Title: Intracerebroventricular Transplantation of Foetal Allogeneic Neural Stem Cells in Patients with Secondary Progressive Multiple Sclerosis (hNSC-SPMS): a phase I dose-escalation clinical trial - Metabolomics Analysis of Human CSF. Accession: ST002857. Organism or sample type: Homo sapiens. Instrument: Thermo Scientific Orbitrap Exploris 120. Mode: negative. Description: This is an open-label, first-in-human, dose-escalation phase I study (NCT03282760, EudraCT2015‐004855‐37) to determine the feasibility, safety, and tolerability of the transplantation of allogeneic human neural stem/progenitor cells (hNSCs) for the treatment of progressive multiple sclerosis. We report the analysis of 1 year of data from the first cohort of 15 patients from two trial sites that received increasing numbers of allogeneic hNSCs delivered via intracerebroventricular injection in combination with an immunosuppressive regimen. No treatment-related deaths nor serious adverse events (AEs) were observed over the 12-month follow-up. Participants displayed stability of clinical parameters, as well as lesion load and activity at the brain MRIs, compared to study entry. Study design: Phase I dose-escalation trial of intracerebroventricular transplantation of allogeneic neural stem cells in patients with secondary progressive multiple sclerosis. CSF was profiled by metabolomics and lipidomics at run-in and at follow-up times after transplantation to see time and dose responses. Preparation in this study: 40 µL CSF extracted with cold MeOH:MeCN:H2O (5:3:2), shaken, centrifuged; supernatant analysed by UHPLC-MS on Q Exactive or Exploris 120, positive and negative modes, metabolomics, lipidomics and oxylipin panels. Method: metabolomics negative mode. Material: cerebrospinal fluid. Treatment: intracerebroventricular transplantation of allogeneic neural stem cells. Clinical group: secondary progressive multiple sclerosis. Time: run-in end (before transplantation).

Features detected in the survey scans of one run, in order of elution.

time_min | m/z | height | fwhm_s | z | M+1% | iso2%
0.78 | 593.8950 | 1.6e5 | 3 | - | - | -
0.78 | 590.4317 | 1.6e5 | 3 | - | - | -
0.78 | 691.9010 | 1.5e5 | 4 | - | - | -
0.78 | 676.9053 | 1.5e5 | 2 | - | - | -
0.78 | 701.4270 | 1.5e5 | 2 | - | - | -
0.78 | 87.0451 | 1.0e5 | 2 | - | - | -
0.78 | 411.9908 | 7.3e5 | 7 | - | - | -
0.78 | 826.9147 | 6.3e5 | 6 | - | - | -
0.78 | 753.9361 | 5.3e5 | 6 | - | - | -
0.78 | 524.9957 | 4.5e5 | 8 | - | - | -
0.78 | 594.9612 | 4.3e5 | 5 | - | - | -
0.78 | 908.9174 | 4.3e5 | 6 | - | - | -
0.78 | 660.4542 | 4.2e5 | 3 | - | - | -
0.78 | 587.4762 | 4.1e5 | 6 | - | - | -
0.78 | 708.9410 | 4.0e5 | 5 | - | - | -
0.78 | 705.9248 | 3.9e5 | 6 | - | - | -
0.78 | 558.4550 | 3.8e5 | 6 | - | - | -
0.78 | 728.8803 | 3.8e5 | 7 | 1 | 37 | -
0.78 | 672.9706 | 3.8e5 | 8 | - | - | -
0.78 | 658.0003 | 3.6e5 | 8 | - | - | -
0.78 | 585.9363 | 3.5e5 | 4 | - | - | -
0.78 | 570.9415 | 3.4e5 | 6 | - | - | -
0.78 | 806.9187 | 3.3e5 | 5 | - | - | -
0.78 | 815.9430 | 3.0e5 | 5 | - | - | -
0.78 | 847.9197 | 2.9e5 | 3 | - | - | -
0.78 | 794.9097 | 2.8e5 | 3 | - | - | -
0.78 | 716.8998 | 2.7e5 | 6 | - | - | -
0.78 | 851.8839 | 2.4e5 | 5 | - | - | -
0.78 | 615.9081 | 2.2e5 | 2 | - | - | -
0.78 | 814.9065 | 2.0e5 | 4 | - | - | -
0.78 | 507.9270 | 2.0e5 | 4 | - | - | -
0.78 | 696.9603 | 1.9e5 | 2 | - | - | -
0.78 | 654.8930 | 1.8e5 | 3 | - | - | -
0.78 | 888.9215 | 1.6e5 | 3 | - | - | -
0.78 | 130.0874 | 1.6e5 | 2 | - | - | -
0.78 | 847.8920 | 1.6e5 | 4 | - | - | -
0.78 | 900.9019 | 1.5e5 | 2 | - | - | -
0.78 | 653.4460 | 1.5e5 | 3 | - | - | -
0.78 | 725.4171 | 1.5e5 | 2 | - | - | -
0.78 | 648.4449 | 1.3e5 | 2 | 2 | 118 | -
